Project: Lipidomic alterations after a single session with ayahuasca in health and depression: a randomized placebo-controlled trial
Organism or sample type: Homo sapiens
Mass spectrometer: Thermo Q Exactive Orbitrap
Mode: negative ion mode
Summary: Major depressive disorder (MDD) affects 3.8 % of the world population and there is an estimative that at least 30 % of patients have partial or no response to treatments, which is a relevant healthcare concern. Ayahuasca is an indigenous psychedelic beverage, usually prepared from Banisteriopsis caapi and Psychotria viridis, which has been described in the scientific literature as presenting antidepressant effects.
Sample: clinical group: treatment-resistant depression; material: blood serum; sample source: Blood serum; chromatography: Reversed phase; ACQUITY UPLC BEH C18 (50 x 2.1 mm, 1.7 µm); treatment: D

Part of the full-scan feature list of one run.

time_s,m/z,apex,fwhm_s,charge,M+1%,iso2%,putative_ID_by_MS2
8,348.9025,9.4e5,10,1,20,-,
8,252.9148,6.8e5,5,-,-,-,
8,426.8795,4.9e5,7,1,31,18,
10,133.0142,8.3e5,12,-,-,-,C4H5O5-
19,424.8561,6.4e5,20,-,-,-,
19,520.8436,5.1e5,20,1,36,57,
19,347.8781,5.0e5,20,-,-,-,
20,443.8660,5.7e5,19,-,-,-,
21,414.8707,5.4e5,17,-,-,-,
21,348.8755,9.7e5,20,1,22,-,
22,346.8785,2.2e6,20,-,-,-,
24,412.8739,1.1e6,20,1,22,-,
26,235.9535,3.1e6,23,-,-,-,
26,315.9273,8.8e5,20,-,-,-,
26,295.9202,5.8e5,17,-,-,-,
27,313.9309,7.9e6,17,-,-,-,
27,391.9082,3.1e6,15,1,25,-,
28,373.8975,7.0e5,16,-,-,-,
29,469.8853,8.5e5,13,1,29,21,
29,393.9040,4.5e5,18,-,-,-,
30,314.9293,1.4e6,25,-,-,-,
36,468.2816,1.6e6,12,1,28,6,
36,380.0325,8.9e5,15,1,22,14,
36,355.9777,7.6e5,18,-,-,-,
36,278.0005,5.4e5,17,-,-,-,
36,434.8611,5.2e5,29,-,-,-,
40,169.9288,7.8e5,12,-,-,-,
40,167.9317,2.6e6,11,-,-,-,
40,209.9690,5.0e5,13,-,-,-,
42,146.9659,1.3e7,9,-,-,-,
42,374.8945,7.0e5,28,-,-,-,
43,119.9470,1.7e6,9,-,-,-,
43,171.9810,5.7e5,2,-,-,-,
43,121.9441,5.5e5,9,-,-,-,
44,196.9960,1.8e6,4,-,-,-,
44,195.9997,8.6e5,4,-,-,-,
45,208.9345,3.2e7,4,-,-,-,
45,286.9119,1.7e7,5,-,-,-,
45,210.9315,1.3e7,4,-,-,-,
45,172.9912,1.1e7,4,1,6,5,
45,288.9089,7.5e6,5,-,-,-,
45,209.9341,3.1e6,4,1,12,39,
45,139.0070,2.9e6,4,-,-,-,C3H7O4S-
45,287.9114,2.2e6,4,-,-,-,
45,353.0135,2.1e6,4,1,19,42,
45,134.8947,2.0e6,4,-,-,-,
45,250.9815,1.9e6,6,-,-,-,
45,441.2627,1.9e6,4,1,32,39,
45,268.9014,1.6e6,5,-,-,-,
45,132.8678,1.1e6,4,-,-,-,
45,280.9739,1.1e6,6,-,-,-,
45,289.9084,8.3e5,5,-,-,-,
45,252.9787,7.2e5,6,-,-,-,
45,212.0021,6.4e5,4,-,-,-,
45,134.8651,6.1e5,4,-,-,-,
45,270.8984,5.9e5,5,-,-,-,
45,203.0019,5.0e5,4,-,-,-,
45,188.9862,4.9e5,4,-,-,-,
45,282.9709,4.7e5,6,-,-,-,
45,167.0207,6.6e6,5,1,4,-,C5H3N4O3-
45,187.0070,1.8e6,4,1,9,-,C7H7O4S-
45,245.0487,1.8e6,4,1,10,-,
45,212.9283,7.2e5,4,-,-,-,
45,334.8965,6.7e5,4,-,-,-,
45,178.9631,6.0e5,5,-,-,-,
45,154.9187,5.4e5,4,-,-,-,
46,364.8890,3.5e6,4,1,20,49,
46,142.0201,2.2e6,9,-,-,-,
46,116.9725,1.4e6,6,-,-,-,
46,442.8665,8.8e5,4,-,-,-,
46,290.9057,6.1e5,4,-,-,-,
46,444.8632,4.5e5,4,-,-,-,
47,346.8785,1.5e6,6,1,17,-,
47,200.9451,9.4e5,6,-,-,-,
48,119.9470,1.8e6,4,-,-,-,
48,121.9441,5.9e5,10,-,-,-,
49,127.0013,2.0e6,9,-,-,-,
50,142.0201,3.0e6,4,-,-,-,
51,141.0531,5.6e5,47,-,-,-,
52,293.1759,3.5e6,4,1,17,2,
52,141.0215,4.6e5,24,-,-,-,
54,297.1528,5.5e5,5,-,-,-,
54,374.8944,9.2e5,11,1,22,14,
55,314.9280,1.6e6,149,-,-,-,
55,414.8869,4.9e5,34,1,26,16,
57,215.0327,7.4e6,4,1,7,30,
57,242.0517,1.9e6,4,1,6,-,
57,179.0561,1.4e6,4,-,-,-,
59,127.0013,2.0e6,19,-,-,-,
59,143.1076,1.6e6,13,-,-,-,C8H15O2-
59,141.0112,5.2e5,24,-,-,-,
59,142.0201,3.3e6,9,-,-,-,
59,305.0232,2.0e6,32,1,9,-,
59,387.0261,6.5e5,28,-,-,-,
59,135.0313,6.3e5,4,-,-,-,
62,142.0201,2.8e6,10,-,-,-,
62,435.2023,1.0e6,5,1,24,-,
69,130.0873,6.8e5,9,1,9,-,
71,127.0013,1.8e6,14,-,-,-,
72,142.0201,2.6e6,21,-,-,-,
73,179.0713,1.8e6,4,1,10,-,
78,355.9777,4.9e5,67,-,-,-,
82,339.1997,6.3e5,12,1,22,-,
84,156.9907,5.0e6,18,1,4,7,
84,473.2178,7.0e5,6,1,32,-,
86,127.0013,1.5e6,4,-,-,-,
87,143.1076,1.3e6,9,-,-,-,C8H15O2-
90,127.0014,1.5e6,5,-,-,-,
93,448.1741,2.2e6,4,1,20,4,
93,142.0202,2.1e6,8,-,-,-,
93,445.1994,1.3e6,5,1,25,-,
93,421.1551,1.2e6,4,1,20,29,
94,233.1033,8.5e5,5,-,-,-,
101,127.0013,1.4e6,7,-,-,-,
105,142.0201,2.1e6,7,-,-,-,
108,468.2815,9.0e5,67,-,-,-,
108,391.9082,5.4e5,47,-,-,-,
111,127.0013,1.7e6,11,-,-,-,
111,143.1076,1.4e6,24,-,-,-,C8H15O2-
114,141.0169,1.1e8,8,1,4,1,
114,223.0199,7.0e6,6,1,6,1,
114,305.0230,6.2e6,5,1,8,2,
114,127.0013,3.0e6,4,1,4,-,
114,396.9306,6.9e5,13,1,20,13,
115,387.0261,2.6e6,4,1,10,2,
115,254.9610,2.3e6,92,-,-,-,
115,336.9640,6.6e5,7,1,12,-,
115,469.0290,6.6e5,4,1,13,-,
115,358.9458,5.8e5,6,-,-,-,
115,291.0075,5.0e5,5,-,-,-,
115,276.9429,4.8e5,8,-,-,-,
115,381.0091,4.8e5,7,1,13,-,
116,146.9659,2.4e7,278,-,-,-,
118,127.0013,2.0e6,10,-,-,-,
119,142.0202,2.7e6,16,-,-,-,
147,253.2173,5.3e5,7,1,12,-,
156,303.2329,9.3e5,7,1,20,-,
159,434.8612,4.6e5,85,-,-,-,
168,292.8915,1.9e6,163,-,-,-,
176,279.2329,2.9e6,7,1,21,-,
177,310.9020,2.0e6,156,-,-,-,
180,370.8686,8.7e5,144,-,-,-,
181,292.9459,5.8e5,155,-,-,-,
188,301.1660,3.3e6,5,1,13,7,
188,361.1872,3.2e6,6,1,20,5,
197,209.9690,6.2e5,265,-,-,-,
202,208.9346,2.0e6,361,-,-,-,
204,217.0139,4.8e5,76,-,-,-,
205,359.0146,2.2e6,20,1,22,15,
205,220.9958,1.6e6,259,1,8,-,
205,456.9953,9.1e5,40,-,-,-,
205,352.9290,6.8e5,65,-,-,-,
206,187.0098,9.8e5,26,1,15,18,
206,270.9261,7.1e5,62,-,-,-,
206,300.0094,5.9e5,227,-,-,-,
206,255.9486,4.7e5,27,-,-,-,
207,201.0255,2.6e7,28,1,10,14,
207,236.9922,4.2e6,25,-,-,-,
207,254.9486,2.3e6,26,-,-,-,
207,217.0389,6.7e5,48,-,-,-,
207,237.9924,6.2e5,22,1,16,-,
207,216.9920,5.6e5,56,-,-,-,
207,313.9309,2.7e6,192,-,-,-,
207,283.0286,2.6e6,23,1,14,-,
207,238.9895,7.7e5,19,-,-,-,
210,374.9920,3.1e6,32,1,12,-,
210,288.9090,9.7e5,201,-,-,-,
210,346.8785,4.5e5,138,-,-,-,
210,391.9081,9.8e5,166,-,-,-,
211,219.0069,8.0e5,78,-,-,-,
215,286.9120,2.1e6,206,-,-,-,
216,210.9317,8.5e5,356,-,-,-,
217,218.9991,4.6e5,62,-,-,-,
218,169.9287,1.4e6,278,-,-,-,
223,364.8890,6.7e5,182,-,-,-,
223,355.9777,5.4e5,186,-,-,-,
228,361.2595,8.5e5,6,1,20,-,C19H37O6-
235,255.2329,1.0e7,9,1,16,1,
237,235.9535,1.2e6,207,-,-,-,
254,167.9317,4.0e6,278,-,-,-,
262,281.2486,5.5e6,8,1,18,2,
310,375.1847,4.6e5,7,1,22,12,
313,389.2909,3.4e6,6,1,22,-,
313,695.3119,1.2e6,6,1,41,10,
326,389.2910,1.0e8,6,1,24,3,
326,365.2463,1.0e7,5,1,22,32,
326,441.2629,9.7e6,6,1,30,38,
326,375.2753,2.0e6,5,1,22,-,
326,489.2475,1.0e6,8,1,27,34,
326,519.2789,9.5e5,7,1,42,-,
326,540.3213,6.2e5,7,1,33,16,
326,380.0327,5.9e5,7,1,21,-,
326,115.9207,4.8e5,10,-,-,-,
327,470.2796,1.0e6,7,1,28,-,
327,353.0137,7.2e5,6,1,24,53,
327,250.9815,4.7e5,165,-,-,-,
337,578.3462,1.3e6,9,1,30,7,
337,169.9287,1.3e6,147,-,-,-,
348,284.2676,2.0e6,10,1,9,-,
348,379.2522,4.5e5,8,1,18,-,
390,167.9317,4.0e6,148,-,-,-,
398,391.9082,5.5e5,150,-,-,-,
423,554.3461,2.0e6,11,1,30,7,
426,417.3221,1.7e6,7,1,28,-,C23H45O6-
436,580.3620,6.2e5,11,1,32,10,C28H55NO9P-
448,417.3222,5.5e7,7,1,26,4,
448,393.2778,5.1e6,6,1,23,31,
448,403.3064,1.5e6,7,1,31,-,
462,209.9690,5.0e5,33,-,-,-,
485,546.2589,2.3e6,60,1,33,13,
487,684.5974,4.9e5,17,1,29,-,
491,519.2398,1.4e6,87,-,-,-,
493,761.5811,7.1e5,31,-,-,-,
494,520.2411,4.7e5,55,-,-,-,
495,468.2817,3.7e7,89,1,28,6,
496,489.2472,1.8e6,82,-,-,-,
498,465.4303,4.6e5,29,-,-,-,
498,279.2329,5.8e5,45,1,29,-,
498,437.2765,5.3e5,44,-,-,-,
500,453.2978,4.5e5,12,-,-,-,
504,115.9207,5.7e5,66,-,-,-,
505,490.2508,5.8e5,80,-,-,-,
507,443.2469,1.7e6,6,1,32,18,
507,479.2246,5.4e5,5,-,-,-,
509,491.2435,8.1e5,59,-,-,-,
512,661.5257,1.2e6,32,-,-,-,
515,662.5283,6.2e5,30,-,-,-,
516,459.3281,5.9e5,34,-,-,-,
516,337.2358,4.6e5,23,-,-,-,
517,389.3093,1.1e7,57,1,26,-,
517,281.2486,8.3e5,52,1,24,-,
518,686.5686,5.7e5,48,-,-,-,
518,137.0275,4.7e5,17,-,-,-,
520,445.3533,1.5e6,5,1,35,-,
520,683.5941,1.3e6,28,-,-,-,
520,453.2887,1.2e6,61,-,-,-,
520,465.2631,5.5e5,11,-,-,-,
522,496.3127,8.2e5,118,-,-,-,
522,469.3109,7.0e5,43,-,-,-,
522,465.0344,4.6e5,19,1,40,-,
524,445.2575,5.2e5,67,-,-,-,
525,452.2949,4.8e6,70,-,-,-,
525,519.2789,3.8e6,71,1,35,-,
525,483.2636,1.1e6,58,-,-,-,
525,603.2508,9.6e5,42,1,43,23,
525,620.2976,7.5e5,95,-,-,-,
525,466.3441,6.0e5,67,-,-,-,
525,543.2847,3.0e6,59,1,33,12,
525,547.3131,8.0e5,64,1,35,-,
525,465.3517,7.9e5,64,-,-,-,
525,465.0415,5.8e5,13,-,-,-,
527,885.5505,1.1e6,6,1,45,-,
527,639.2642,4.5e5,75,-,-,-,
528,465.3074,3.1e8,70,1,34,6,C23H45O9-
528,441.2631,2.7e7,74,1,27,38,
528,405.2860,8.1e6,70,1,26,9,
528,493.3385,5.1e6,103,1,35,-,
528,591.2798,4.2e6,98,1,43,51,
528,689.5579,1.9e6,33,1,55,17,
528,479.3224,1.3e6,71,-,-,-,
528,669.2958,1.2e6,55,-,-,-,
528,853.5897,1.1e6,9,-,-,-,
528,365.2663,8.3e5,41,-,-,-,
528,543.2295,8.2e5,40,1,41,-,
528,585.3312,6.3e5,56,-,-,-,
528,557.2999,6.2e5,11,-,-,-,
528,521.2371,6.0e5,80,-,-,-,
528,615.2719,5.8e5,39,-,-,-,
528,693.2469,5.0e5,32,-,-,-,
528,454.2918,4.6e5,15,-,-,-,
529,311.2954,4.5e5,52,-,-,-,
530,602.3098,5.0e5,55,1,41,-,
531,451.2920,1.7e7,71,-,-,-,
531,539.3250,6.8e5,50,-,-,-,
533,509.3540,4.9e5,26,-,-,-,
533,480.3251,4.8e5,78,-,-,-,
533,547.2962,4.8e5,8,-,-,-,
534,601.3087,8.9e5,93,-,-,-,
538,854.5923,6.1e5,8,-,-,-,
538,507.4780,5.4e5,24,-,-,-,
540,670.2976,6.3e5,19,-,-,-,
542,465.3352,1.0e6,49,-,-,-,
542,564.3440,8.8e5,6,1,32,-,
542,495.3370,4.5e5,63,-,-,-,
543,465.0400,4.9e5,5,1,37,-,
546,465.2629,6.2e5,5,1,37,-,
548,616.3259,4.5e6,100,-,-,-,
548,618.3244,7.8e5,88,-,-,-,
548,339.3266,5.5e5,19,-,-,-,
552,615.3240,1.1e7,98,-,-,-,
552,465.0403,4.5e5,9,-,-,-,
558,617.3230,2.1e6,95,-,-,-,
558,619.3001,1.6e6,92,-,-,-,
558,594.2786,7.5e5,69,-,-,-,
559,555.3029,2.4e6,95,-,-,-,
559,864.5759,6.6e5,28,1,53,-,
559,639.5684,5.1e5,9,1,38,-,
563,556.3043,1.0e6,94,-,-,-,
566,618.2988,3.5e6,102,-,-,-,
600,667.5997,2.8e6,14,1,52,13,
600,670.5743,1.4e6,9,1,45,11,
600,582.3775,7.3e5,13,-,-,-,
601,643.5549,8.0e5,14,1,54,-,
604,840.5763,1.2e6,24,1,49,-,
605,137.0274,4.6e5,5,-,-,-,
606,511.3307,5.7e5,63,-,-,-,
606,549.5254,4.9e5,30,1,55,-,
610,510.3289,1.8e6,62,-,-,-,
610,483.3099,1.4e6,31,1,41,39,
611,507.3542,1.6e7,24,-,-,-,
611,509.3546,1.0e6,27,-,-,-,
613,508.3568,5.5e6,24,-,-,-,
615,137.0274,6.0e5,9,-,-,-,
616,367.3582,7.3e5,24,-,-,-,
616,377.0581,6.5e5,105,-,-,-,
618,353.0136,7.4e5,80,-,-,-,
621,370.8687,6.5e5,33,-,-,-,
621,293.8912,5.3e5,32,-,-,-,
623,317.0368,1.5e6,150,-,-,-,
623,997.8290,1.1e6,5,1,51,22,
623,765.2871,5.4e5,36,-,-,-,
623,535.3860,4.8e5,27,-,-,-,
625,208.9347,1.8e6,46,-,-,-,
625,965.8508,1.4e6,6,1,74,31,
625,941.8066,7.6e5,6,1,50,44,
625,465.3420,5.7e5,19,-,-,-,
625,968.8235,5.1e5,6,-,-,-,
626,127.0013,2.7e6,50,-,-,-,
626,591.5724,1.0e6,14,1,39,-,
626,741.2970,8.1e5,15,-,-,-,
626,292.9460,6.5e5,40,-,-,-,
626,155.9469,5.9e5,45,-,-,-,
626,187.0098,5.2e5,108,-,-,-,
626,284.9906,1.3e6,43,-,-,-,
626,232.9790,8.5e5,41,-,-,-,
627,490.8733,5.0e5,30,-,-,-,
627,766.2882,4.5e5,16,-,-,-,
628,232.9246,6.0e6,46,-,-,-,
628,310.9022,2.0e6,43,-,-,-,
628,412.8954,8.7e5,45,-,-,-,
628,803.2626,5.8e5,16,-,-,-,
628,311.9017,5.1e5,23,-,-,-,
628,451.2919,8.0e6,42,1,28,-,
628,233.9242,1.1e6,33,-,-,-,
628,434.8614,8.1e5,38,-,-,-,
628,801.2641,7.4e5,14,-,-,-,
628,742.2979,5.2e5,17,-,-,-,
628,141.0111,4.8e5,6,-,-,-,
629,540.3214,1.7e7,34,-,-,-,
629,254.9611,1.6e6,43,-,-,-,
629,286.9121,1.3e6,38,-,-,-,
629,592.3206,1.1e6,26,1,34,-,
629,615.2705,9.1e5,23,1,43,-,
629,381.3739,7.3e5,18,-,-,-,
629,561.2874,7.0e5,16,-,-,-,
629,541.3475,6.4e5,30,-,-,-,
629,675.2912,6.3e5,46,1,68,-,
629,288.9092,6.2e5,39,-,-,-,
629,743.2947,6.0e5,14,-,-,-,
629,360.9768,5.7e5,33,-,-,-,
629,620.2979,5.6e5,10,-,-,-,
629,603.2515,5.2e5,23,-,-,-,
629,768.3156,5.0e5,16,-,-,-,
629,483.2635,4.7e5,43,-,-,-,
629,537.3813,4.6e5,22,-,-,-,
630,542.3196,2.0e6,24,1,34,-,
630,660.3460,9.2e5,13,1,42,-,
630,210.9317,7.8e5,45,-,-,-,
630,633.3272,7.3e5,14,-,-,-,
630,634.3286,5.0e5,13,-,-,-,
630,663.6298,4.6e5,9,-,-,-,
631,352.9291,2.3e6,55,-,-,-,
631,657.3714,2.0e6,21,1,52,26,
631,254.9487,1.8e6,46,-,-,-,
631,597.3497,1.1e6,13,-,-,-,
631,414.8869,1.1e6,40,-,-,-,
631,474.8538,6.0e5,30,-,-,-,
631,494.8991,4.6e5,24,-,-,-,
631,537.3470,1.1e8,29,1,42,13,
631,513.3024,1.1e7,24,1,35,42,
631,523.3312,8.5e6,33,1,38,14,
631,443.2596,6.5e6,50,-,-,-,
631,541.3232,5.8e6,33,-,-,-,
631,442.2656,4.8e6,46,-,-,-,
631,154.9474,4.6e6,51,-,-,-,
631,477.3257,3.6e6,24,1,40,-,
631,591.3183,2.7e6,25,-,-,-,
631,292.8916,2.2e6,40,-,-,-,
631,687.3095,7.2e5,33,-,-,-,
631,543.2301,6.9e5,21,-,-,-,
631,521.2370,6.3e5,19,-,-,-,
631,453.2890,5.8e5,41,-,-,-,
631,217.0136,5.7e5,38,-,-,-,
631,750.3043,4.5e5,25,-,-,-,
631,635.3246,4.5e5,6,-,-,-,
632,202.9875,4.8e6,58,1,7,-,
632,374.8945,1.7e6,38,-,-,-,
632,434.9320,8.8e5,53,-,-,-,
632,174.9547,7.4e5,32,-,-,-,
632,465.3421,6.5e5,24,-,-,-,
